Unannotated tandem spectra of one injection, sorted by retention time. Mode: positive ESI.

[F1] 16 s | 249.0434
104.1069:100 105.1105:28 116.0724:3 130.0868:3 145.1118:4 147.0150:2 202.9789:2 247.2041:9 249.0397:11

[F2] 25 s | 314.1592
93.0682:2 97.0263:3 104.0576:2 117.0504:5 121.0262:3 121.0651:100 122.0571:2 135.0679:8 136.0585:2 149.0618:24 152.1048:11 175.0387:2 175.0585:2 199.9728:2 203.7800:3 265.9789:3 284.9755:2 306.9351:2 312.1130:2 314.1581:87

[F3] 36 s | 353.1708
85.0295:4 125.0404:4 132.0797:6 144.1345:4 148.0771:28 149.0868:5 154.0121:5 160.0470:6 160.0755:77 161.0778:12 179.0573:4 185.0210:5 191.1238:4 231.0215:4 274.1034:5 309.0857:4 309.1234:5 310.1290:19 314.9485:4 322.1297:20 323.0656:6 323.1517:4 330.9990:4 333.1161:5 341.0797:4 351.0627:7 351.1552:4 353.1691:100

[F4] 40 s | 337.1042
97.0618:9 116.0702:10 121.0315:10 121.1041:5 157.0475:8 159.0021:5 161.0505:14 165.0488:8 216.0325:6 219.0393:7 253.9877:12 256.2037:7 260.1057:5 261.9506:8 273.0088:13 300.0824:9 319.1573:4 335.0358:5 335.1000:5 337.1017:100

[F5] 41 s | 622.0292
117.0113:4 184.0890:3 247.9200:4 247.9942:4 269.9979:4 274.9245:7 285.9557:4 290.9240:5 291.9343:6 293.0296:4 309.9451:5 323.0693:3 349.9587:4 351.9611:7 353.9554:7 365.1467:5 385.0999:5 413.9826:4 446.9498:4 455.9830:4 461.8102:5 471.0263:4 494.5912:4 506.5193:5 515.0255:4 540.0063:12 558.0103:7 622.0281:100

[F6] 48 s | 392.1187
109.0293:2 120.0825:4 125.0636:2 127.0155:3 127.0387:100 128.0428:8 129.0388:2 145.0517:7 147.0439:2 151.0447:6 163.0450:5 166.0815:3 169.0498:10 179.0663:3 231.0497:2 234.9583:2 235.0509:4 240.0358:3 247.0414:2 259.0854:2 310.1662:3 330.1951:2 339.0563:2 367.0493:2 370.9885:2 375.0959:27 390.0833:2

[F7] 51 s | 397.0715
81.0290:3 121.0665:4 127.0270:3 127.0431:3 135.0614:4 155.0324:12 201.0871:3 220.9046:3 227.0481:6 231.1437:3 233.1208:3 234.9873:3 236.9879:3 241.0775:3 267.8817:3 271.0431:7 275.0728:3 286.9805:3 311.0760:5 325.8419:4 337.1016:4 349.0506:3 351.0505:4 353.0826:3 354.1027:4 356.0716:4 395.0788:4 397.0757:100

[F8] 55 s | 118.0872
96.9936:13 118.0871:100

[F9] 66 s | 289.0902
127.0385:9 142.0906:8 147.0419:15 154.9756:7 166.9398:7 172.0024:6 177.0114:8 189.0558:6 192.8335:7 193.0711:7 193.2142:7 201.1233:8 210.9752:8 213.1626:12 214.0633:9 215.0481:7 216.8797:5 229.0894:18 229.8688:14 238.9113:5 243.0434:12 245.1167:5 248.9973:6 251.0735:10 267.0068:7 271.0804:12 282.9048:8 289.0922:100

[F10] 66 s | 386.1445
85.0644:9 121.0629:65 122.0667:11 127.0397:27 138.0901:10 140.0331:7 143.0012:7 146.0533:6 153.0095:6 158.0588:7 159.0274:7 160.9519:6 164.9058:6 177.0575:12 182.1400:9 187.0603:11 207.0193:9 227.0513:6 229.0792:6 231.0854:7 241.1037:6 272.9918:11 307.0504:7 349.1116:8 366.1119:8 374.9597:8 384.0609:14 386.1411:100

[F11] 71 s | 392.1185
83.0509:6 85.0305:3 98.9694:3 99.0458:4 105.0356:5 127.0389:100 128.0408:13 143.0696:4 167.0363:5 169.0485:6 171.0585:4 181.0685:3 188.1036:3 197.0080:4 215.0181:3 236.0714:3 243.0399:3 257.0305:3 267.1348:3 290.1754:3 308.1421:4 334.0431:3 339.0753:6 341.0092:5 375.0952:16 376.0891:4 376.1189:4 389.0348:7

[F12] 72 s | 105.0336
95.0487:20 105.0345:100

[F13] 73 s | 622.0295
90.8989:4 125.9847:10 139.0387:6 204.9685:5 244.9173:4 245.9357:5 246.9252:4 289.9411:5 294.9445:4 296.9312:5 297.0569:6 301.0847:4 330.1636:4 331.9441:6 333.9519:5 355.1029:4 365.1532:5 366.1444:4 367.0971:5 375.0645:4 456.9265:4 468.0846:4 476.0038:7 539.8145:4 540.0099:11 541.1150:5 604.9510:4 622.0309:100

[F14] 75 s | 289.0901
81.0714:17 107.0701:14 113.0565:9 147.0422:10 151.0348:8 157.0603:16 159.0739:11 175.0392:8 224.0441:13 224.0898:13 226.9684:14 227.0739:9 229.0903:63 242.0479:12 243.0466:12 245.1139:17 246.9180:9 248.9998:14 255.0759:11 266.9994:12 269.0699:11 270.0868:9 273.0791:15 285.0293:24 287.0779:10 287.1106:10 287.1770:14 289.0878:100

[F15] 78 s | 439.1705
81.0324:3 85.0293:3 105.0207:2 118.0633:1 127.0378:3 134.0610:2 147.0721:3 148.0768:11 160.0168:2 160.0746:44 161.0814:4 172.0749:3 184.0777:2 188.0738:4 190.0874:3 191.1204:2 202.0858:6 211.0754:2 214.0892:2 231.0529:3 269.0998:2 281.1638:2 322.1215:2 364.1386:4 395.1848:3 396.1299:2 408.1362:2 439.1707:100

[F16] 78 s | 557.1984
118.0649:7 130.0638:2 132.0790:2 142.0688:3 144.0822:3 146.0591:28 147.0639:3 159.0959:5 170.0594:5 188.0709:100 189.0753:10 205.0970:100 206.0986:14 393.0801:2 555.1315:16

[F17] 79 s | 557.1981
118.0650:3 132.0790:2 144.0814:8 146.0596:18 159.0916:4 188.0708:100 189.0749:11 205.0981:90 206.1012:12 555.1295:4

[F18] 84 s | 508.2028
131.0483:11 145.0478:4 145.0677:8 149.0570:5 153.0604:6 177.0502:4 178.0829:5 187.0740:11 190.0603:6 191.0717:16 203.0696:6 205.0979:9 229.0846:5 233.0843:8 251.0945:9 265.1497:6 275.0944:5 280.0835:5 293.1024:8 311.0669:12 311.1111:100 312.1119:20 325.1204:6 329.1251:19 330.1109:6 340.0805:6 347.4220:5 422.9953:6

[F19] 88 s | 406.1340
92.1237:2 97.0290:3 103.0401:2 109.0275:2 117.0343:6 127.0378:6 133.0273:2 145.0277:15 146.0353:4 149.0623:3 150.0643:4 159.0216:2 177.0547:100 178.0597:13 179.0653:2 195.1379:2 199.0357:3 231.0543:5 233.0294:8 246.0757:2 249.0732:5 326.0577:3 353.0777:3 369.0861:2

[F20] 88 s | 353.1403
76.0380:5 119.0495:6 125.0542:7 130.0472:8 143.0528:6 144.0798:9 147.0496:18 162.0284:6 166.0875:10 177.0609:13 178.0485:6 181.0724:7 190.0863:100 191.0879:8 192.0235:6 192.0636:11 197.0134:7 215.1184:15 217.1072:6 218.0837:6 221.1740:6 243.0948:6 243.1118:7 290.1011:7 335.1223:7 336.1104:7 351.1463:10 353.1425:25

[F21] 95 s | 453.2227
83.0499:5 85.0274:4 97.0307:4 105.0261:7 132.0833:5 133.0596:4 147.0424:8 148.0764:10 160.0773:18 161.0794:4 177.0560:12 178.0489:7 178.0847:5 179.0572:5 202.0850:4 206.0458:33 220.0945:7 227.0928:4 229.0880:6 238.0900:5 245.1007:5 268.0571:4 293.0417:4 409.1335:4 417.1738:4 435.2095:7 451.1898:5 453.2245:100

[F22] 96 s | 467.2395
85.0281:8 129.0536:3 160.0766:8 163.0389:100 164.0439:3 325.0922:33 467.2387:43

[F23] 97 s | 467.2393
85.0294:8 111.0423:5 130.0751:4 140.0469:4 147.0451:4 147.0635:9 155.1022:6 157.0486:4 160.0764:27 163.0384:100 165.0659:5 173.0813:8 187.0356:4 191.1172:4 202.0870:5 220.0987:5 230.0532:4 290.1478:4 325.0899:36 347.0991:4 369.0602:4 376.0189:4 427.0936:4 440.9463:4 446.1199:4 465.1047:6 465.1803:9 467.2370:74

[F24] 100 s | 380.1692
99.0829:13 105.0224:9 122.0303:10 145.0430:15 149.0261:13 165.0841:11 174.0903:16 177.0553:13 185.1125:10 186.0736:10 200.0520:13 218.1181:29 219.0610:9 222.1176:11 223.1074:15 237.0531:10 249.0618:8 260.9860:8 290.9891:9 295.0168:9 297.1015:10 313.1366:21 314.1522:8 337.0085:8 361.0324:13 365.4445:13 378.1897:9 380.1660:100

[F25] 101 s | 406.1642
117.0338:2 145.0287:26 149.0615:2 156.0838:2 159.0819:4 162.0216:8 177.0557:100 178.0578:11 199.0379:3 233.0242:7 259.1123:12 260.1230:3 287.0448:3 406.1664:9

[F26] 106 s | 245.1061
83.0462:34 85.0278:14 97.0254:20 99.0438:12 109.0297:12 127.0387:25 131.0459:66 132.0499:13 133.0654:18 145.0469:14 158.9967:18 161.0118:12 162.0229:21 167.0930:15 169.0456:30 173.0771:19 176.9829:11 184.9447:21 187.1065:20 189.0198:15 189.0520:100 192.0480:16 201.0539:43 201.1594:20 219.1004:11 227.0938:19 229.0714:16 233.1010:25

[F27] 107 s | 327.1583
86.0981:5 140.0683:4 155.0813:7 163.0505:4 174.9653:5 175.0713:4 185.0583:5 188.0440:4 192.0045:4 193.1283:4 199.1467:4 211.8113:4 229.0625:5 239.0630:12 241.0527:15 242.0901:7 253.0462:4 253.0671:5 255.0304:7 271.0933:20 272.0913:7 275.0049:5 277.0371:4 285.1105:12 297.1093:23 325.1227:5 325.1494:5 327.1585:100

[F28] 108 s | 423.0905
85.0279:6 105.0346:7 120.0812:8 145.0300:17 146.0360:7 147.0437:22 156.0726:10 175.0749:7 177.0546:30 178.0643:10 194.0496:8 199.0285:9 217.0488:8 224.1359:6 227.1245:7 229.0461:10 231.0443:10 236.1315:6 243.1613:6 247.0431:51 261.0966:7 288.0634:8 317.0943:7 331.1748:7 389.1859:7 401.0215:6 406.0789:8 423.0911:100

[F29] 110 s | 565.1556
111.0072:8 177.0567:9 207.0655:13 245.0298:12 271.0610:14 273.0299:9 283.0600:37 284.0628:9 291.0347:89 292.0524:9 297.0763:9 309.0780:14 313.0685:94 315.0768:9 325.1177:10 337.0759:17 337.1010:17 353.1129:9 367.0803:13 368.0877:17 379.0857:12 397.0906:34 415.0999:22 433.1165:82 434.1164:10 563.1522:9 563.2058:9 565.1514:100

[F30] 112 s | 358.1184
85.0305:7 107.0669:7 127.0250:6 139.0993:7 144.9544:6 145.0303:7 147.0469:11 164.1026:6 165.0708:7 179.1046:17 191.1136:7 195.0655:7 197.1164:28 243.0487:16 245.0641:14 271.0403:11 281.0814:9 287.0371:83 288.0402:9 289.0077:10 289.0508:100 290.0447:11 310.0789:6 311.0950:6 313.1266:9 339.1022:6 340.1644:7 358.1153:57

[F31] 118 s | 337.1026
105.0341:10 109.0237:11 116.9643:12 147.0432:9 161.0572:8 163.0363:14 169.0591:10 177.0533:11 185.0396:7 191.0840:8 191.1042:7 193.0523:6 226.0490:11 226.0771:8 236.0325:10 237.0815:8 238.1194:12 244.0316:8 254.0748:8 260.0835:12 262.0248:11 269.0791:8 296.0612:8 302.9592:7 315.1316:7 319.1335:8 321.0904:6 337.1016:100

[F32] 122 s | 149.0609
121.0657:8 132.0006:16 144.9761:8 149.0603:100

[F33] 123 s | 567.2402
134.0600:7 145.0269:5 177.0361:5 177.0572:21 178.0606:5 207.0695:6 227.1669:9 252.0845:9 259.1191:33 277.1349:7 284.1137:12 297.0802:5 302.1260:15 325.0999:7 337.0753:7 337.1073:28 361.1656:5 387.1651:5 421.1646:6 428.1622:7 439.1851:15 463.1822:13 481.2058:56 482.2060:26 483.2203:6 565.1607:9 565.1987:8 567.2429:100

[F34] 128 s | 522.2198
120.0941:5 121.0669:16 138.0918:6 145.0621:4 153.0916:5 165.0976:4 167.0767:4 175.0396:24 177.0556:4 183.0990:4 207.0645:100 209.0760:4 209.1525:12 221.0653:4 223.0954:13 230.1195:5 233.0354:4 235.1728:5 239.0947:4 267.1191:4 305.1860:4 327.0726:6 354.0605:5 369.1196:12 370.1211:6 488.6954:4 519.1689:4 519.2307:4

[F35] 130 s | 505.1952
117.0357:11 121.1033:13 145.0245:22 154.1067:9 175.0398:39 176.0354:10 177.0548:35 193.0502:31 194.0487:13 207.0663:100 208.0663:28 242.1127:12 259.0982:31 260.1015:21 261.1504:13 281.8717:12 326.1408:23 330.1537:13 339.0957:10 351.1099:11 369.1251:15 387.1164:10 441.1992:11 459.1950:10 479.0615:11 488.1944:28 502.1744:13 503.1669:10

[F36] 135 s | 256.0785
94.0286:27 115.0401:19 119.0843:18 128.0592:30 143.0944:32 149.0638:19 156.0997:18 157.1061:27 159.0759:19 163.0291:19 164.0474:21 178.0094:18 189.0517:22 189.1269:22 195.0656:19 199.0120:20 201.0580:18 205.0368:23 205.0609:23 207.1441:25 213.0541:20 219.0209:28 228.0945:19 229.0509:100 238.1750:32 243.0671:29 244.0661:20 251.0463:29

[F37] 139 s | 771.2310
127.0393:6 128.0459:3 145.0504:8 163.0588:6 207.0173:3 229.0505:3 281.0812:3 286.0567:4 289.0898:8 301.0663:11 302.0825:3 303.0497:100 304.0558:11 307.1017:5 343.0820:5 346.0607:3 367.0824:4 409.0807:6 445.1167:4 463.1234:12 464.1357:7 465.1526:3 609.1501:16 610.1584:4 611.1453:5 625.1522:4 626.1681:4 771.2418:15

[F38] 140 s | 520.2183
101.0628:9 121.0677:7 127.0415:8 145.0496:8 147.0448:9 148.0449:6 152.1074:8 175.0396:33 189.0919:5 189.7725:7 190.1051:6 201.0150:7 203.0721:5 204.9889:6 207.0668:100 208.0697:20 219.0201:9 223.9807:5 245.1027:20 314.0732:6 332.1167:5 351.1054:13 381.1527:7 471.2472:6 487.0335:5 517.1768:6 517.2311:11 520.2141:64

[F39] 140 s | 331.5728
91.0585:21 149.0612:100 159.0066:16 162.9615:12 163.0384:17 181.0624:14 195.0613:14 196.0010:11 196.0386:11 212.9869:16 221.0708:12 221.0988:13 244.0212:33 253.0231:69 272.0921:15 288.9669:11 301.0723:11 309.0674:13 312.1521:24 313.0737:17 314.0804:13 317.0643:21 319.0112:15 319.0430:34 321.1060:14 322.0157:11 325.0583:10 328.0468:11

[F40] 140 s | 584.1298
207.0690:19 209.0800:12 253.0927:9 271.0583:8 283.0539:8 284.0663:11 313.0715:62 314.0748:12 335.0511:14 351.0205:9 367.0829:11 369.0266:19 381.0233:12 387.0389:46 399.0384:9 405.0508:24 417.0462:13 419.0693:16 429.0552:15 433.1116:31 437.0856:12 455.0544:10 455.0967:56 467.0956:14 489.0761:20 518.1051:12 581.2874:12 584.1315:100

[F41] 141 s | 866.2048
127.0406:12 149.0604:13 208.0640:14 219.0189:14 283.0596:18 313.0708:28 313.0899:28 330.1503:15 372.0470:15 387.0381:25 397.0769:13 405.0480:18 410.0337:12 415.0843:12 424.1752:14 433.0457:17 433.1119:25 434.1163:46 437.1909:14 494.0254:12 539.2124:15 565.1537:100 566.1660:38 591.1118:17 605.1750:29 621.1068:13 657.2886:12 710.0291:13

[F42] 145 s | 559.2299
117.0343:2 119.0489:5 132.0805:2 145.0255:6 145.0641:2 146.0568:3 147.0439:2 147.0688:2 148.0780:18 149.0604:3 149.0756:2 160.0774:33 161.0763:4 173.0523:2 175.0388:18 177.0559:18 178.0575:3 191.1175:8 207.0667:61 208.0680:7 219.0042:2 219.0668:3 259.1076:2 324.1304:2 351.1092:6 366.1198:4 369.1174:6 559.2299:100

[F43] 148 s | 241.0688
109.0918:4 152.0390:2 159.0660:12 172.9707:4 181.0449:20 184.0741:4 187.0352:5 190.9817:3 205.1512:3 212.0914:4 213.0559:5 219.0217:4 221.0386:3 241.0667:100

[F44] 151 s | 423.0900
81.0359:3 91.0556:2 105.0739:2 115.8415:2 134.0555:2 138.0865:2 144.9380:3 173.1142:2 176.0736:3 177.9915:2 187.0782:2 188.0716:8 199.0974:3 213.0375:3 227.1303:3 229.1435:2 231.0588:2 242.1177:8 258.1378:2 260.1202:5 311.1562:3 337.0962:4 347.0903:3 372.9789:2 379.1003:17 403.2015:2 421.0926:3 423.0879:100

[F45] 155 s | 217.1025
93.0711:5 97.0990:7 106.0694:5 116.0466:6 121.0649:96 122.0633:8 134.0615:100 135.0668:8 157.0982:5 160.0885:4 161.0642:4 170.0399:7 192.9535:9 195.9662:4 198.1389:4 200.0680:5 206.9317:4 207.0290:4 209.0954:5 211.0647:5 217.1063:20

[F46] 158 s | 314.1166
129.0687:6 141.0750:7 147.0460:19 149.0588:100 149.0949:8 150.0620:11 151.0328:8 189.0909:6 192.0742:10 192.1842:6 214.0519:9 218.1629:9 222.0406:7 227.0831:6 258.0212:8 260.9848:9 263.0349:8 269.1889:7 270.0677:7 283.1590:7 289.0635:6 295.2271:6 296.0855:6 296.1309:9 300.0500:6 303.0490:10 312.1692:6 314.1166:6

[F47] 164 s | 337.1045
119.0408:6 121.0842:5 142.9997:5 145.0284:5 146.0550:4 147.0007:3 153.0565:4 159.1241:7 177.0067:4 188.9923:2 199.0977:4 208.0027:4 214.0652:6 215.0025:4 220.0690:6 223.0407:4 233.0510:6 248.1135:3 258.0320:5 271.0649:16 279.1332:4 315.0714:4 317.0784:5 327.0197:4 328.1524:3 335.0743:2 337.1082:100

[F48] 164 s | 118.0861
114.0325:15 118.0861:100

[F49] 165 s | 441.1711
105.0200:5 123.1147:4 136.1219:5 173.0933:4 174.0207:4 175.0387:4 185.1063:4 211.1042:4 225.0707:4 229.0880:4 235.9981:6 251.1340:4 254.7254:4 271.0951:5 289.0550:14 303.8369:6 323.1123:4 325.0104:5 336.2735:5 356.1673:8 361.2946:6 388.1282:4 397.1834:14 399.0750:4 421.1070:6 439.1549:9 439.2305:5 441.1732:100

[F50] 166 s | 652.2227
85.0282:2 137.0625:2 145.0481:3 147.0421:2 177.0548:4 209.0809:4 224.1064:13 242.1168:8 243.1207:3 326.1384:3 332.0530:22 333.0530:2 337.1059:10 347.0205:4 347.0768:100 348.0801:15 509.1277:17 510.1342:4 649.2433:2

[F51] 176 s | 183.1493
97.9686:23 98.9861:11 109.9701:8 113.9737:17 130.9816:7 131.9783:8 141.9591:14 156.1395:100 159.9695:54 160.9622:7 161.1065:13 165.0959:13 170.0406:13 177.9799:8 183.1514:55

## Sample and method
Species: Citrus sinensis
Mass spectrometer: maXis 4G
Preparation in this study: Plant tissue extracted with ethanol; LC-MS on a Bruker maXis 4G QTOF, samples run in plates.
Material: Leaf
Genotype: rootstock: Swingle
Health: Sick
Strain: Valencia
Hlb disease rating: 4
Data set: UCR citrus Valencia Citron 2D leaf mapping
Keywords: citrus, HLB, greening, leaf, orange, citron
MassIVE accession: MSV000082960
